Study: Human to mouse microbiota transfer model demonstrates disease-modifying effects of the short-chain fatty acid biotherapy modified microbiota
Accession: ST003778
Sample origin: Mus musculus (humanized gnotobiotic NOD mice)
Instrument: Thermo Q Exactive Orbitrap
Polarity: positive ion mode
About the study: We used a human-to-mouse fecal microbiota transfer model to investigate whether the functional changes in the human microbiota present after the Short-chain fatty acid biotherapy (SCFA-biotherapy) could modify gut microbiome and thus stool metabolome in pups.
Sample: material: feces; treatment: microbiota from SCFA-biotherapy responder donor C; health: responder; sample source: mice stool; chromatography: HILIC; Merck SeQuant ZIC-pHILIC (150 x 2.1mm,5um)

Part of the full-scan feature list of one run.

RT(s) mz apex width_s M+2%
722 276.0709 1.5e6 13 -
722 185.0564 1.4e6 15 -
722 224.0559 1.2e6 16 -
722 328.1389 1.0e6 30 -
722 196.0721 9.6e5 24 -
722 209.0926 9.4e5 22 -
722 289.1757 2.2e6 17 -
722 386.1491 1.1e6 22 -
722 176.1117 1.0e6 14 -
723 285.0545 2.8e6 15 -
723 399.1854 2.1e6 13 -
724 401.1664 1.2e6 68 -
724 299.1603 9.7e5 21 -
725 292.1034 3.3e6 83 -
725 242.1142 3.1e6 46 -
725 294.1073 1.1e6 9 -
725 317.0842 9.4e5 42 -
726 243.1073 2.3e6 16 -
726 184.1086 2.1e6 22 -
726 164.0459 1.7e6 21 -
726 385.1233 1.6e6 18 -
726 260.1973 1.6e6 20 -
726 309.1432 1.0e6 28 -
726 401.2032 9.8e5 20 -
726 274.1768 9.6e5 14 -
727 325.1010 4.3e6 24 -
727 168.0659 4.1e6 14 -
727 213.1239 3.9e6 21 -
727 275.1240 3.5e6 66 -
727 304.1224 2.6e6 23 -
728 196.0610 2.4e6 25 -
728 209.0540 1.3e6 12 -
729 187.0720 4.0e6 17 -
729 169.0613 1.6e6 19 -
729 266.1245 1.5e6 41 -
729 380.1830 1.1e6 15 -
729 370.1720 1.0e6 16 -
729 154.0502 9.8e5 29 -
730 374.0412 1.5e6 11 -
730 261.0954 1.3e6 15 -
730 218.1391 1.0e6 42 -
730 418.2304 9.6e5 16 -
731 204.1237 5.2e6 28 -
731 269.1134 1.7e6 37 -
731 287.1601 1.6e6 15 -
731 279.1324 1.5e6 16 -
731 247.0795 1.2e6 33 -
731 195.0770 1.0e6 29 -
732 204.0983 1.4e6 43 -
732 225.0741 1.4e6 15 -
732 250.0932 9.9e5 48 -
733 304.1528 3.6e6 34 -
733 181.0977 1.9e6 16 -
733 344.1337 9.6e5 5 -
734 203.1032 4.3e6 18 -
734 271.1410 2.6e6 20 -
734 280.1047 1.8e6 26 -
734 254.1504 1.3e6 20 -
734 300.1206 1.1e6 29 -
735 276.1074 2.1e6 22 -
736 321.1154 1.4e6 42 -
736 346.1616 1.1e6 18 -
736 339.1186 1.0e6 43 -
737 228.0333 2.6e6 26 -
737 341.1460 1.5e6 16 -
737 404.1666 1.4e6 32 -
738 320.1342 2.8e6 35 -
738 161.1007 2.5e6 14 -
738 425.1770 1.8e6 12 -
738 222.0771 1.7e6 19 -
738 360.1651 1.6e6 37 -
738 299.1364 1.4e6 28 -
738 384.2133 1.1e6 12 -
739 339.1540 3.6e6 19 -
739 447.1588 2.3e6 14 -
739 194.1031 2.2e6 20 -
739 177.0875 1.8e6 23 -
739 245.1500 1.1e6 25 -
740 241.1299 4.9e6 15 -
740 291.1190 1.9e6 25 -
740 399.1787 1.8e6 25 -
740 409.1817 1.6e6 14 -
740 168.0696 1.2e6 8 -
740 535.0836 9.5e5 15 -
741 291.1554 3.1e6 58 -
742 224.1287 2.5e6 20 -
742 371.1439 1.8e6 19 -
742 269.1499 1.7e6 21 -
742 372.1963 1.7e6 17 -
742 340.1615 1.4e6 15 -
742 235.0816 1.4e6 24 -
742 354.2030 1.1e6 29 -
743 492.1697 1.0e6 28 -
743 394.1978 9.8e5 24 -
743 513.1013 1.6e6 18 -
743 313.1530 1.4e6 15 -
743 248.1497 1.1e6 43 -
744 425.2399 4.5e6 14 -
744 230.0641 1.3e6 18 -
744 295.0919 1.2e6 52 -
